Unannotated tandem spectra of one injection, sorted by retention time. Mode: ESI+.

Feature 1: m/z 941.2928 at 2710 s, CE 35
519.2151 52
562.0730 55
562.9551 87
563.8374 49
612.6536 48
614.7424 82
675.7554 51
677.0261 60
747.0952 37
750.2089 85
841.1345 38
843.1046 100
846.0803 40
847.0634 42

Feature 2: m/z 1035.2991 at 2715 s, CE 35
460.7058 40
516.7186 28
517.5972 24
517.7209 81
519.5898 25
560.7594 39
561.1987 57
562.9553 100
750.2089 54
839.1716 38
843.1051 91
962.2549 66
964.8382 30
967.4274 50

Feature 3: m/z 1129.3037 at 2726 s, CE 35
483.7241 50
516.9730 65
519.2145 69
562.0775 78
562.9555 100
612.6486 100
614.7417 51
964.8417 97
967.4194 81
1120.6246 54
1122.3719 68
1124.1206 83
1125.8729 68
1127.6240 69

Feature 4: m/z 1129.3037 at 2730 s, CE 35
327.7591 41
516.9766 68
517.7211 55
519.2143 76
562.9573 73
610.5748 45
677.0246 74
847.0728 40
959.6929 86
962.2527 69
967.4232 56
1105.7092 69
1120.6313 100
1122.3798 50

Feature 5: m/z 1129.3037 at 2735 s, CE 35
481.1351 48
517.7204 76
518.8385 52
519.2159 63
562.9533 100
614.7422 72
839.1730 61
846.0743 46
847.0660 51
959.7016 54
962.2485 78
964.8254 52
1124.1234 63
1125.8766 54

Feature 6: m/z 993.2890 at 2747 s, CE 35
483.7224 36
516.7308 23
516.9764 70
517.7206 100
518.8394 23
560.3271 64
563.8341 60
612.6520 60
613.6920 43
747.0789 71
843.0990 91
959.6860 30
962.2540 96
964.8291 97

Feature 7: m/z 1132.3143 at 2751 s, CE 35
460.7097 48
479.8577 41
516.9786 70
517.7208 99
560.3237 45
561.1981 66
562.9532 85
614.7440 86
747.0953 59
843.1000 100
962.2508 46
964.8312 83
967.4185 67
1105.6639 45

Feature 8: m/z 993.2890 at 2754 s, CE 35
450.5078 30
483.7205 31
516.9778 55
517.7212 40
519.2133 73
560.3271 39
561.1979 38
614.2554 100
614.7437 56
747.0916 53
839.1680 30
847.0612 32
962.2504 71
964.8322 57

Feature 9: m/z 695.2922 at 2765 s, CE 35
262.8289 35
440.0618 38
518.3254 30
518.8383 71
519.1854 68
533.2664 77
560.7645 63
564.7101 33
612.6454 53
613.6993 47
614.7455 100
675.7596 73
676.6737 29
677.0205 85

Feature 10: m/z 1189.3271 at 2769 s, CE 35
517.7197 72
519.2133 61
561.1975 55
612.6476 52
614.2639 100
614.7401 39
675.7537 40
843.1037 67
959.6873 53
962.2446 35
964.8326 41
967.4218 41
1120.6246 49
1124.1134 43

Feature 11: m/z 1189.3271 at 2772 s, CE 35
479.8547 45
517.7202 92
519.2136 84
561.2027 77
614.2742 100
675.7490 60
748.6464 61
841.1188 42
843.0970 54
845.0765 42
962.2491 99
967.4289 92
1120.6202 56
1122.3956 79

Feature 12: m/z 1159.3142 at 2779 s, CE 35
516.9783 56
517.7205 92
518.0921 46
518.8427 32
519.2134 85
552.8723 35
560.3259 37
561.1961 57
562.9514 63
747.0940 39
748.6409 55
839.1763 41
843.1028 100
846.0739 40

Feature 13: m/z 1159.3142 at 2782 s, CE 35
519.2148 46
520.7096 25
614.7346 24
747.0983 73
748.6469 39
839.1818 49
843.1036 100
846.0656 30
959.6934 55
962.2659 84
964.8309 81
967.4230 65
1105.7075 59
1127.6300 28

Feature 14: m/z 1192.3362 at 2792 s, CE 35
517.7194 100
519.2112 38
520.3425 38
560.3278 46
561.1976 70
614.7461 82
677.0255 49
843.0971 80
959.6870 44
964.8233 80
1105.6608 36
1120.6014 38
1122.3715 46
1124.1219 54

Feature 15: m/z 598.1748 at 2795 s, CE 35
316.3198 31
465.1311 49
480.4944 54
482.1035 33
482.9772 28
483.0685 33
483.7209 45
516.9697 36
518.0883 34
518.9583 32
519.2161 72
559.0328 38
560.3253 54
561.1989 100

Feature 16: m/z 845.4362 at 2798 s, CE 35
460.7029 30
517.7197 91
518.7136 28
519.2144 44
519.5864 27
520.7162 47
612.6521 56
614.2723 100
614.7422 90
615.7935 38
747.0928 69
750.2095 68
750.9932 32
760.5172 28

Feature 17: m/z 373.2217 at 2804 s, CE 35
135.0714 39
139.1295 51
197.1800 57
220.1392 100
226.0239 37
273.1657 36
290.9076 31
290.9837 32
316.7879 29
316.8764 42

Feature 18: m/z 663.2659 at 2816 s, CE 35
460.7166 28
480.4936 27
483.0789 34
517.9691 24
519.2145 42
520.4611 25
520.7242 24
560.3227 32
562.0771 28
562.9551 60
563.8392 38
565.6094 26
614.2875 100
614.7404 36

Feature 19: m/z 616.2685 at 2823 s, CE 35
259.2063 9
338.1393 61
439.2313 100
440.2343 20
460.7164 12
482.1069 9
519.2158 9
552.8740 14
560.3211 18
561.1995 21
562.9547 20
563.8410 12
597.2401 10
614.7441 14

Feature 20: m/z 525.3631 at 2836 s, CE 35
230.9314 41
251.9253 50
444.9661 38
448.2627 44
450.7836 41
460.7117 83
481.9894 41
482.1000 69
515.8671 63
518.8415 62
519.2142 96
519.5895 56
519.7180 62
520.4672 100

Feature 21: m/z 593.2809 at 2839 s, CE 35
327.7372 22
460.7170 50
480.4930 45
483.0716 33
515.8572 32
518.9705 32
519.2165 38
520.7180 34
525.5670 21
560.3257 60
561.1985 89
562.7878 21
562.9568 100
563.8413 69

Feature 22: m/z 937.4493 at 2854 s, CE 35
327.7428 31
460.7166 34
481.0656 20
482.1060 39
502.5783 19
520.7133 22
570.5090 33
614.2897 99
677.0283 45
682.1068 19
747.0949 54
748.6507 34
843.0970 100
846.0821 43

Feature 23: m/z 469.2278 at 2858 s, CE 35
193.2333 28
299.9310 27
299.9659 38
300.0904 23
332.3072 35
333.0809 100
334.0455 22
335.0947 56
335.2341 27
367.3569 23
425.2795 74
450.5046 60
452.0394 23
460.7162 81

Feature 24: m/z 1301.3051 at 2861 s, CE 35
517.7211 53
560.7544 44
561.1956 52
562.0771 46
614.2518 55
614.3091 46
614.7440 100
675.7585 51
747.1030 69
843.1012 77
846.0821 45
962.2516 75
964.8352 94
1124.1249 74

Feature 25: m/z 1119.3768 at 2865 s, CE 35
460.7030 33
517.7200 100
520.4669 30
520.7175 54
560.3258 63
560.7592 55
561.2025 68
675.7502 48
747.0909 43
750.2128 74
841.7864 35
843.0995 71
964.8322 71
967.4296 58

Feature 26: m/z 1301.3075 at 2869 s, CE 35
460.7048 41
481.1377 41
560.3255 45
560.7631 44
561.2006 44
562.0782 45
614.2684 100
615.7944 42
673.2231 38
675.7562 53
747.0965 61
962.2542 86
967.4323 70
1105.6624 52

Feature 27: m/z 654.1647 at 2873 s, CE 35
271.0602 41
272.0625 43
273.0656 23
460.7096 19
517.7189 42
520.1172 29
520.4692 19
520.7150 20
521.1180 100
522.1208 33
561.1974 23
562.0736 23
614.2762 65
614.7367 36

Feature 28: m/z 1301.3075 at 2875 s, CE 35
480.4924 25
517.7219 58
560.7606 29
561.1999 31
562.0790 32
614.2709 100
615.8005 27
747.1002 35
841.1194 27
959.6859 32
962.2513 37
964.8351 60
967.4219 25
1105.6591 35

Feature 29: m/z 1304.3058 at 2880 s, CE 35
520.3414 35
560.3268 41
563.8361 35
612.6468 42
614.2921 100
614.7439 46
673.2248 38
675.7606 30
959.6829 43
962.2537 41
964.8323 39
967.4286 37
1118.8860 28
1127.6589 29

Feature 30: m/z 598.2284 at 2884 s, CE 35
252.1224 7
416.1697 8
417.1735 19
418.1751 26
434.1805 20
435.1833 47
436.1857 100
453.1935 10
454.1955 17
457.1381 7
480.4917 7
517.7174 18
520.3395 7
561.1971 13

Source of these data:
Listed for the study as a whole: Petroselinum crispum, blank sample
MS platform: LTQ-FT (Thermo Fisher Scientific)
Sample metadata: organism: Petroselinum crispum; treatment: cultivation shelf grown; tissue: shoot
Study: LC-MS analysis of parsley
Repository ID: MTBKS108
